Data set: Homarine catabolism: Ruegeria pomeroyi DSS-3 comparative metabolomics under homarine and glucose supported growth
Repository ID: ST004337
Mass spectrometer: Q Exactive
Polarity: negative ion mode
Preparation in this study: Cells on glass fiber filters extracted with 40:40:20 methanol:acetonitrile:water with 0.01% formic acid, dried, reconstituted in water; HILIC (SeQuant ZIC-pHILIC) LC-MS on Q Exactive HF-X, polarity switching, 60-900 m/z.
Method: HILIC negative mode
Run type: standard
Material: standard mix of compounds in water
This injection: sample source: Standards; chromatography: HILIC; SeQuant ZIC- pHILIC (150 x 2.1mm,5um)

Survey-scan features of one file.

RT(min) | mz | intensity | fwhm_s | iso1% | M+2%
18.76 | 116.0242 | 9.7e4 | 7 | - | -
18.76 | 94.0034 | 6.9e4 | 7 | - | -
18.76 | 147.0302 | 5.7e4 | 10 | - | -
18.76 | 158.0463 | 5.6e4 | 24 | - | -
18.76 | 165.0405 | 4.8e4 | 33 | - | -
18.76 | 137.0458 | 4.7e4 | 29 | - | -
18.76 | 92.0322 | 3.9e4 | 19 | - | -
18.76 | 196.0622 | 3.7e4 | 5 | - | -
18.82 | 203.0933 | 6.2e4 | 63 | - | -
18.82 | 204.0886 | 5.7e4 | 35 | - | -
18.82 | 115.0501 | 4.2e4 | 22 | - | -
18.82 | 84.0271 | 3.8e4 | 10 | - | -
18.83 | 61.0017 | 1.1e5 | 4 | - | -
18.83 | 61.0270 | 4.7e4 | 9 | - | -
18.83 | 135.0189 | 3.7e4 | 53 | - | -
18.83 | 207.9527 | 3.7e4 | 17 | - | -
18.83 | 158.0350 | 3.6e4 | 31 | - | -
18.83 | 227.2014 | 3.5e4 | 15 | - | -
18.86 | 156.0558 | 5.5e4 | 27 | - | -
18.91 | 225.0890 | 5.3e4 | 40 | - | -
18.91 | 179.0567 | 5.2e4 | 19 | - | -
18.91 | 180.0771 | 4.9e4 | 27 | - | -
18.91 | 104.0241 | 4.6e4 | 24 | - | -
18.91 | 257.9473 | 4.4e4 | 34 | - | -
18.93 | 245.9136 | 3.7e4 | 7 | - | -
18.94 | 90.0085 | 9.1e4 | 11 | - | -
18.97 | 61.0167 | 8.0e4 | 11 | - | -
18.97 | 122.9664 | 3.7e4 | 9 | - | -
18.99 | 214.0814 | 9.3e4 | 10 | - | -
18.99 | 222.9146 | 4.0e4 | 6 | - | -
19.02 | 149.9617 | 4.0e4 | 20 | - | -
19.04 | 100.9449 | 4.3e4 | 21 | - | -
19.04 | 116.9584 | 3.7e4 | 14 | - | -
19.04 | 232.9240 | 3.7e4 | 13 | - | -
19.05 | 96.9836 | 3.9e4 | 5 | - | -
19.07 | 134.0461 | 3.7e4 | 36 | - | -
19.08 | 61.0073 | 5.8e4 | 21 | - | -
19.08 | 146.0544 | 4.3e4 | 14 | - | -
19.10 | 112.9844 | 4.1e5 | 6 | - | -
19.13 | 338.8952 | 4.3e4 | 33 | - | -
19.16 | 122.0347 | 2.8e5 | 5 | - | -
19.16 | 66.0085 | 2.0e5 | 6 | - | -
19.16 | 71.0125 | 4.2e4 | 14 | - | -
19.16 | 143.0704 | 3.8e4 | 21 | - | -
19.19 | 132.9832 | 3.3e5 | 15 | - | -
19.19 | 94.0034 | 5.2e4 | 9 | - | -
19.19 | 85.0394 | 4.3e4 | 27 | - | -
19.19 | 222.9296 | 3.7e4 | 13 | - | -
19.21 | 61.0169 | 8.4e4 | 8 | - | -
19.21 | 61.0088 | 3.8e4 | 15 | - | -
19.22 | 61.0029 | 5.6e4 | 8 | - | -
19.22 | 82.9597 | 4.1e4 | 24 | - | -
19.24 | 208.9493 | 3.8e4 | 23 | - | -
19.24 | 156.9388 | 3.7e4 | 52 | - | -
19.25 | 160.0619 | 4.2e4 | 16 | - | -
19.27 | 122.0348 | 3.2e5 | 10 | - | -
19.27 | 156.0558 | 6.0e4 | 16 | - | -
19.27 | 196.0622 | 4.5e4 | 7 | - | -
19.27 | 205.0725 | 4.1e4 | 7 | - | -
19.27 | 115.0137 | 3.6e4 | 13 | - | -
19.27 | 142.0400 | 3.6e4 | 13 | - | -
19.29 | 133.0395 | 9.4e4 | 5 | - | -
19.29 | 183.0668 | 6.3e4 | 7 | - | -
19.29 | 200.0936 | 5.5e4 | 9 | - | -
19.29 | 203.0932 | 5.1e4 | 15 | - | -
19.29 | 147.0302 | 4.8e4 | 9 | - | -
19.29 | 199.0618 | 4.6e4 | 12 | - | -
19.29 | 115.0289 | 4.0e4 | 6 | - | -
19.29 | 176.0457 | 3.8e4 | 8 | - | -
19.30 | 116.9583 | 3.8e4 | 6 | - | -
19.33 | 135.0665 | 4.5e4 | 18 | - | -
19.33 | 230.1044 | 4.0e4 | 24 | - | -
19.33 | 135.0188 | 3.7e4 | 7 | - | -
19.35 | 61.0165 | 9.6e4 | 7 | - | -
19.36 | 81.0445 | 4.3e5 | 16 | - | -
19.36 | 76.9868 | 5.8e4 | 9 | - | -
19.36 | 188.0571 | 5.1e4 | 7 | - | -
19.36 | 151.0614 | 4.5e4 | 18 | - | -
19.36 | 162.0776 | 4.2e4 | 9 | - | -
19.38 | 155.0454 | 3.5e4 | 15 | - | -
19.39 | 115.0137 | 4.5e4 | 8 | - | -
19.41 | 150.9585 | 4.4e4 | 12 | - | -
19.43 | 171.1017 | 5.6e4 | 30 | - | -
19.43 | 61.0267 | 4.8e4 | 7 | - | -
19.43 | 71.0125 | 4.8e4 | 30 | - | -
19.43 | 246.9299 | 4.5e4 | 41 | - | -
19.44 | 115.0752 | 2.1e5 | 126 | - | -
19.46 | 61.0159 | 8.1e4 | 14 | - | -
19.46 | 228.0886 | 5.8e4 | 19 | - | -
19.46 | 226.8082 | 4.7e4 | 21 | - | -
19.46 | 142.9621 | 4.6e4 | 26 | - | -
19.46 | 225.0890 | 4.5e4 | 10 | - | -
19.46 | 116.0341 | 4.3e4 | 24 | - | -
19.46 | 204.0886 | 3.9e4 | 5 | - | -
19.47 | 61.0359 | 1.2e5 | 9 | - | -
19.47 | 61.0031 | 7.2e4 | 9 | - | -
19.47 | 235.1210 | 4.7e4 | 22 | - | -
19.47 | 61.0098 | 4.0e4 | 14 | - | -
19.47 | 239.1399 | 3.9e4 | 12 | - | -
19.47 | 147.0190 | 3.6e4 | 12 | - | -
19.50 | 214.0802 | 1.1e5 | 44 | - | -
19.52 | 144.9745 | 3.9e4 | 36 | - | -
19.53 | 61.0083 | 4.7e4 | 16 | - | -
19.53 | 94.0034 | 4.6e4 | 10 | - | -
19.53 | 157.0112 | 4.3e4 | 22 | - | -
19.55 | 283.6373 | 4.0e4 | 136 | - | -
19.55 | 133.0131 | 3.9e4 | 18 | - | -
19.57 | 145.0972 | 1.4e5 | 17 | - | -
19.57 | 210.0589 | 1.2e5 | 25 | - | -
19.57 | 99.0075 | 4.2e4 | 21 | - | -
19.57 | 150.9584 | 4.0e4 | 27 | - | -
19.58 | 115.0501 | 5.1e4 | 16 | - | -
19.58 | 102.0265 | 4.0e4 | 17 | - | -
19.61 | 132.9832 | 3.7e5 | 17 | - | -
19.61 | 122.0348 | 3.1e5 | 17 | - | -
19.61 | 158.0713 | 4.1e4 | 12 | - | -
19.61 | 142.9621 | 3.7e4 | 15 | - | -
19.63 | 61.0168 | 1.2e5 | 10 | - | -
19.64 | 157.0861 | 4.1e4 | 35 | - | -
19.66 | 132.9832 | 3.4e5 | 4 | - | -
19.66 | 80.0105 | 6.1e4 | 118 | - | -
19.66 | 126.9039 | 4.0e4 | 7 | - | -
19.67 | 136.9390 | 4.9e4 | 20 | - | -
19.69 | 144.9745 | 4.2e4 | 14 | - | -
19.69 | 173.9566 | 3.6e4 | 14 | - | -
19.71 | 143.0703 | 4.2e4 | 12 | - | -
19.72 | 133.0508 | 2.1e5 | 18 | - | -
19.74 | 176.0821 | 4.1e4 | 21 | - | -
19.77 | 107.0432 | 2.1e5 | 18 | - | -
19.77 | 61.0025 | 1.0e5 | 18 | - | -
19.77 | 61.0137 | 6.3e4 | 21 | - | -
19.77 | 322.9183 | 5.1e4 | 15 | - | -
19.77 | 196.0621 | 4.4e4 | 6 | - | -
19.77 | 228.0696 | 4.4e4 | 21 | - | -
19.77 | 137.0539 | 4.4e4 | 9 | - | -
19.78 | 61.0082 | 4.2e4 | 12 | - | -
19.78 | 115.0024 | 4.0e4 | 48 | - | -
19.78 | 203.0568 | 3.7e4 | 12 | - | -
19.78 | 219.0883 | 3.7e4 | 6 | - | -
19.78 | 338.8950 | 3.6e4 | 16 | - | -
19.78 | 182.0563 | 3.6e4 | 13 | - | -
19.80 | 243.0997 | 3.7e4 | 21 | - | -
19.81 | 132.9832 | 3.7e5 | 18 | - | -
19.81 | 142.0400 | 3.8e4 | 10 | - | -
19.83 | 100.0391 | 1.0e5 | 12 | - | -
19.83 | 146.0543 | 4.3e4 | 23 | - | -
19.85 | 203.0933 | 4.9e4 | 41 | - | -
19.85 | 235.1211 | 3.9e4 | 20 | - | -
19.86 | 158.0463 | 4.6e4 | 24 | - | -
19.86 | 76.0027 | 4.4e4 | 18 | - | -
19.86 | 172.0508 | 4.0e4 | 6 | - | -
19.86 | 227.2013 | 4.0e4 | 19 | - | -
19.88 | 107.0239 | 2.4e5 | 21 | - | -
19.88 | 108.0191 | 2.0e5 | 15 | - | -
19.88 | 152.0455 | 1.1e5 | 18 | - | -
19.88 | 112.0140 | 5.0e4 | 35 | - | -
19.88 | 155.0453 | 3.9e4 | 21 | - | -
19.88 | 99.0551 | 3.8e4 | 8 | - | -
19.91 | 156.9422 | 1.1e5 | 40 | - | -
19.91 | 168.0406 | 4.6e4 | 28 | - | -
19.92 | 134.0460 | 3.7e4 | 38 | - | -
19.94 | 194.9052 | 4.8e4 | 42 | - | -
19.94 | 232.0836 | 4.8e4 | 17 | - | -
19.94 | 196.0622 | 4.7e4 | 13 | - | -
19.94 | 158.0350 | 4.3e4 | 19 | - | -
19.94 | 132.0192 | 3.9e4 | 56 | - | -
19.94 | 171.1018 | 3.6e4 | 12 | - | -
19.95 | 115.0289 | 4.2e4 | 10 | - | -
19.95 | 226.0730 | 4.1e4 | 7 | - | -
19.95 | 217.0725 | 3.9e4 | 19 | - | -
19.95 | 128.0091 | 3.8e4 | 11 | - | -
19.95 | 199.0733 | 3.7e4 | 8 | - | -
19.95 | 200.0571 | 3.7e4 | 28 | - | -
19.97 | 105.9347 | 3.8e4 | 21 | - | -
19.99 | 82.0286 | 4.3e5 | 7 | - | -
19.99 | 76.9868 | 9.6e4 | 7 | - | -
19.99 | 84.0271 | 5.5e4 | 23 | - | -
19.99 | 115.0501 | 4.7e4 | 13 | - | -
19.99 | 115.0137 | 4.0e4 | 35 | - | -
20.00 | 246.9298 | 4.8e4 | 30 | - | -
20.00 | 229.0840 | 3.8e4 | 7 | - | -
20.05 | 132.9832 | 3.7e5 | 19 | - | -
20.05 | 85.0394 | 4.9e4 | 26 | - | -
20.06 | 143.0703 | 4.2e4 | 39 | - | -
20.08 | 61.0257 | 5.4e4 | 47 | - | -
20.08 | 61.0268 | 4.8e4 | 15 | - | -
20.08 | 257.9474 | 3.9e4 | 12 | - | -
20.09 | 214.0802 | 9.9e4 | 17 | - | -
20.09 | 226.8042 | 6.7e4 | 87 | - | -
20.09 | 107.0369 | 6.3e4 | 10 | - | -
20.09 | 207.0882 | 5.3e4 | 7 | - | -
20.09 | 168.0771 | 4.6e4 | 15 | - | -
20.09 | 61.0086 | 4.5e4 | 5 | - | -
20.09 | 149.0539 | 4.5e4 | 65 | - | -
20.09 | 220.0835 | 4.4e4 | 12 | - | -
20.09 | 158.0714 | 4.3e4 | 24 | - | -
20.09 | 207.9528 | 3.5e4 | 10 | - | -
20.13 | 61.0169 | 1.2e5 | 7 | - | -
20.13 | 61.0022 | 7.2e4 | 14 | - | -
20.13 | 142.0400 | 5.5e4 | 54 | - | -
20.13 | 338.8950 | 4.5e4 | 9 | - | -
20.14 | 80.9639 | 3.9e5 | 10 | - | -
20.14 | 116.9583 | 3.5e4 | 19 | - | -
20.16 | 99.0187 | 2.1e5 | 70 | - | -
20.16 | 213.0737 | 1.1e5 | 6 | - | -
20.16 | 94.0034 | 1.0e5 | 13 | - | -
20.16 | 162.0775 | 8.3e4 | 16 | - | -
20.16 | 137.0458 | 6.6e4 | 54 | - | -
20.16 | 199.0618 | 5.7e4 | 49 | - | -
20.16 | 85.0394 | 5.2e4 | 29 | - | -
20.16 | 177.0410 | 5.1e4 | 35 | - | -
20.16 | 176.0821 | 4.1e4 | 16 | - | -
20.16 | 94.0398 | 4.1e4 | 34 | - | -
20.16 | 143.0353 | 4.1e4 | 23 | - | -
20.16 | 125.0708 | 3.7e4 | 22 | - | -
20.17 | 258.9441 | 3.6e4 | 21 | - | -
20.19 | 99.0075 | 3.5e4 | 22 | - | -
20.20 | 117.0909 | 5.7e4 | 35 | - | -
20.20 | 117.0446 | 4.9e4 | 26 | - | -
20.23 | 76.0027 | 6.6e4 | 16 | - | -
20.25 | 90.0085 | 1.6e5 | 19 | - | -
20.25 | 172.0508 | 6.1e4 | 5 | - | -
20.27 | 111.0552 | 2.2e5 | 51 | - | -
20.27 | 204.0885 | 5.2e4 | 40 | - | -
20.27 | 115.0501 | 4.7e4 | 41 | - | -
20.27 | 165.0406 | 4.2e4 | 16 | - | -
20.27 | 141.0659 | 4.2e4 | 53 | - | -
20.27 | 230.9667 | 4.2e4 | 8 | - | -
20.27 | 97.0031 | 4.0e4 | 19 | - | -
20.27 | 180.0406 | 3.9e4 | 7 | - | -
20.28 | 169.0510 | 4.1e4 | 24 | - | -
20.30 | 237.1242 | 3.9e4 | 34 | - | -
20.31 | 338.8955 | 3.7e4 | 21 | - | -
20.33 | 190.0615 | 3.6e4 | 4 | - | -
20.36 | 196.0622 | 3.7e4 | 6 | - | -
20.37 | 61.0168 | 1.4e5 | 4 | - | -
20.37 | 214.0810 | 1.0e5 | 20 | - | -
20.37 | 155.0453 | 4.5e4 | 25 | - | -
20.37 | 219.0882 | 3.8e4 | 22 | - | -
20.39 | 105.0446 | 3.9e5 | 86 | - | -
20.39 | 147.0553 | 4.5e4 | 7 | - | -
20.39 | 218.0681 | 4.3e4 | 8 | - | -
20.39 | 137.0539 | 4.3e4 | 15 | - | -
20.39 | 157.0112 | 4.0e4 | 10 | - | -
20.42 | 61.0165 | 6.8e4 | 6 | - | -
20.42 | 171.1017 | 5.9e4 | 27 | - | -
20.42 | 226.0731 | 4.2e4 | 11 | - | -
20.42 | 242.1041 | 3.6e4 | 11 | - | -
20.44 | 188.9537 | 7.6e4 | 48 | - | -
20.44 | 159.0303 | 5.3e4 | 43 | - | -
20.44 | 255.0999 | 4.5e4 | 21 | - | -
20.44 | 322.9184 | 4.2e4 | 32 | - | -
20.47 | 183.0669 | 6.8e4 | 54 | - | -
20.47 | 225.0890 | 6.8e4 | 34 | - | -
20.47 | 172.0508 | 6.1e4 | 23 | - | -
20.47 | 158.0351 | 5.0e4 | 16 | - | -
20.47 | 115.0290 | 4.7e4 | 7 | - | -
20.47 | 71.0125 | 4.4e4 | 21 | - | -
20.47 | 158.0715 | 4.3e4 | 49 | - | -
20.47 | 220.0835 | 4.0e4 | 11 | - | -
20.48 | 200.0572 | 5.5e4 | 58 | - | -
20.48 | 132.0192 | 4.8e4 | 29 | - | -
20.48 | 115.0025 | 4.1e4 | 31 | - | -
20.48 | 94.9630 | 3.6e4 | 13 | - | -
20.48 | 156.0405 | 3.5e4 | 28 | - | -
20.50 | 243.0998 | 3.9e4 | 36 | - | -
20.51 | 144.9744 | 4.5e4 | 31 | - | -
20.51 | 162.0300 | 3.7e4 | 14 | - | -
20.53 | 173.1036 | 3.8e5 | 27 | - | -
20.55 | 131.0815 | 9.2e4 | 26 | - | -
20.56 | 99.0551 | 5.2e4 | 30 | - | -
20.56 | 125.0709 | 4.0e4 | 19 | - | -
20.56 | 94.0398 | 3.7e4 | 11 | - | -
20.58 | 88.0027 | 1.3e5 | 17 | - | -
20.62 | 61.0263 | 5.5e4 | 27 | - | -
20.62 | 113.0232 | 4.2e4 | 11 | - | -
20.62 | 102.0265 | 4.0e4 | 18 | - | -
20.64 | 61.0166 | 9.7e4 | 5 | - | -
20.64 | 244.0840 | 3.8e4 | 13 | - | -
20.65 | 183.0669 | 6.0e4 | 45 | - | -
20.67 | 61.0169 | 1.5e5 | 5 | - | -
20.67 | 201.0775 | 1.3e5 | 39 | - | -
20.67 | 174.0665 | 1.1e5 | 46 | - | -
20.67 | 146.0543 | 7.7e4 | 11 | - | -
20.67 | 199.0619 | 7.6e4 | 17 | - | -
20.67 | 200.0936 | 7.0e4 | 42 | - | -
20.67 | 177.0410 | 7.0e4 | 22 | - | -
20.67 | 230.1045 | 6.3e4 | 23 | - | -
20.67 | 180.0771 | 6.0e4 | 29 | - | -
20.67 | 232.0837 | 6.0e4 | 59 | - | -
20.67 | 217.0726 | 5.9e4 | 32 | - | -
20.67 | 115.0289 | 5.5e4 | 31 | - | -
20.67 | 220.0838 | 4.8e4 | 5 | - | -
20.67 | 162.0300 | 4.7e4 | 10 | - | -
20.67 | 241.0840 | 4.4e4 | 16 | - | -
20.67 | 178.0727 | 4.3e4 | 9 | - | -
20.67 | 257.9471 | 3.6e4 | 35 | - | -
20.67 | 79.0289 | 3.5e4 | 13 | - | -
20.69 | 211.0731 | 3.6e4 | 7 | - | -
20.70 | 176.0569 | 4.2e4 | 37 | - | -
20.72 | 174.0776 | 6.5e4 | 68 | - | -
20.72 | 107.0369 | 5.4e4 | 26 | - | -
20.72 | 73.0157 | 5.2e4 | 19 | - | -
20.73 | 105.9347 | 4.3e4 | 18 | - | -
20.73 | 156.9387 | 4.1e4 | 9 | - | -
20.76 | 134.0460 | 4.9e4 | 31 | - | -
20.76 | 237.0890 | 4.8e4 | 9 | - | -
20.76 | 95.0602 | 4.2e4 | 42 | - | -
20.76 | 169.0510 | 4.0e4 | 18 | - | -
20.78 | 147.0553 | 4.3e4 | 14 | - | -
20.78 | 207.0882 | 4.0e4 | 43 | - | -
20.79 | 227.2013 | 4.7e4 | 11 | - | -
20.79 | 143.0352 | 4.5e4 | 18 | - | -
20.79 | 192.0772 | 4.3e4 | 6 | - | -
20.79 | 116.0192 | 3.9e4 | 35 | - | -
20.81 | 61.0020 | 1.0e5 | 7 | - | -
20.81 | 61.0084 | 4.4e4 | 9 | - | -
20.82 | 213.0878 | 4.2e4 | 7 | - | -
20.84 | 126.0185 | 4.1e4 | 21 | - | -
20.84 | 116.9583 | 3.8e4 | 9 | - | -
20.89 | 230.9670 | 4.6e4 | 7 | - | -
20.89 | 149.9617 | 3.9e4 | 30 | - | -
20.89 | 164.0649 | 3.7e4 | 16 | - | -
20.90 | 171.1017 | 3.5e4 | 36 | - | -
20.92 | 123.0381 | 4.2e4 | 19 | - | -
20.92 | 102.0265 | 3.9e4 | 10 | - | -
20.93 | 66.0085 | 4.1e5 | 6 | - | -
20.93 | 86.0235 | 3.5e5 | 132 | - | -
20.93 | 99.0187 | 2.2e5 | 31 | - | -
20.93 | 114.0184 | 1.7e5 | 48 | - | -
20.93 | 84.0191 | 1.2e5 | 6 | - | -
20.93 | 165.0773 | 9.3e4 | 11 | - | -
20.93 | 160.0619 | 9.0e4 | 20 | - | -
20.93 | 176.0570 | 5.5e4 | 7 | - | -
20.93 | 172.0508 | 4.7e4 | 15 | - | -
20.93 | 173.9767 | 4.7e4 | 61 | - | -
20.93 | 181.0724 | 4.1e4 | 14 | - | -
20.93 | 168.0770 | 3.7e4 | 27 | - | -
20.93 | 137.0711 | 3.7e4 | 7 | - | -
20.95 | 214.0811 | 1.0e5 | 16 | - | -
20.95 | 61.0144 | 6.3e4 | 42 | - | -
20.95 | 176.0820 | 5.0e4 | 38 | - | -
20.95 | 257.9214 | 4.0e4 | 11 | - | -
20.98 | 140.9645 | 1.8e5 | 83 | - | -
21.01 | 148.0618 | 3.6e4 | 20 | - | -
21.03 | 219.0882 | 5.1e4 | 40 | - | -
21.03 | 108.0443 | 3.6e4 | 6 | - | -
21.04 | 115.0501 | 3.8e4 | 10 | - | -
21.06 | 218.0679 | 5.3e4 | 22 | - | -
21.06 | 246.9298 | 3.9e4 | 26 | - | -
21.07 | 119.0239 | 1.6e5 | 34 | - | -
21.07 | 213.0887 | 5.3e4 | 10 | - | -
21.09 | 182.0562 | 5.2e4 | 22 | - | -
21.09 | 220.0835 | 4.3e4 | 9 | - | -
21.09 | 243.0998 | 3.8e4 | 8 | - | -
21.09 | 99.0075 | 3.7e4 | 20 | - | -
21.14 | 61.0166 | 8.8e4 | 21 | - | -
21.14 | 97.0031 | 5.9e4 | 23 | - | -
21.14 | 150.9585 | 4.8e4 | 21 | - | -
21.14 | 61.0268 | 4.6e4 | 7 | - | -
21.14 | 226.7994 | 4.6e4 | 10 | - | -
21.15 | 208.9492 | 3.5e4 | 14 | - | -
21.17 | 226.8017 | 3.9e4 | 9 | - | -
21.20 | 255.0999 | 4.3e4 | 40 | - | -
21.20 | 190.0613 | 4.3e4 | 7 | - | -
21.20 | 115.0501 | 4.2e4 | 10 | - | -
21.23 | 149.0347 | 4.8e4 | 9 | - | -
21.24 | 230.1043 | 5.7e4 | 20 | - | -
21.24 | 73.0156 | 5.0e4 | 18 | - | -
21.24 | 226.0729 | 4.9e4 | 6 | - | -
21.24 | 217.0727 | 4.1e4 | 7 | - | -
21.24 | 147.0553 | 3.7e4 | 18 | - | -
21.26 | 229.0841 | 3.6e4 | 7 | - | -
21.28 | 188.0935 | 4.5e4 | 9 | - | -
21.28 | 237.1242 | 4.2e4 | 35 | - | -
21.28 | 117.0909 | 3.9e4 | 22 | - | -
21.28 | 102.0265 | 3.8e4 | 7 | - | -
21.28 | 199.0732 | 3.6e4 | 8 | - | -
21.29 | 84.0271 | 7.3e4 | 9 | - | -
21.29 | 232.0837 | 4.3e4 | 8 | - | -
21.29 | 127.0138 | 4.2e4 | 10 | - | -
21.34 | 160.9091 | 7.3e4 | 25 | - | -
21.34 | 61.0258 | 5.9e4 | 13 | - | -
21.34 | 82.9597 | 5.1e4 | 6 | - | -
21.35 | 76.9901 | 2.6e5 | 92 | - | -
21.35 | 93.0333 | 2.0e5 | 36 | - | -
21.35 | 84.9894 | 6.4e4 | 45 | - | -
21.35 | 230.0677 | 4.7e4 | 11 | - | -
21.35 | 93.0001 | 4.0e4 | 9 | - | -
21.35 | 143.0352 | 4.0e4 | 6 | - | -
21.35 | 165.0185 | 3.9e4 | 23 | - | -
21.37 | 117.0180 | 2.9e5 | 128 | - | -
21.37 | 156.9074 | 2.1e5 | 28 | - | -
21.37 | 115.0752 | 2.1e5 | 48 | - | -
21.37 | 61.1154 | 1.8e5 | 12 | - | -
21.37 | 61.0084 | 5.4e4 | 14 | - | -
21.37 | 99.0075 | 4.7e4 | 15 | - | -
21.37 | 172.0507 | 3.8e4 | 12 | - | -
21.38 | 214.0812 | 1.2e5 | 9 | - | -
21.38 | 61.9980 | 9.6e4 | 67 | - | -
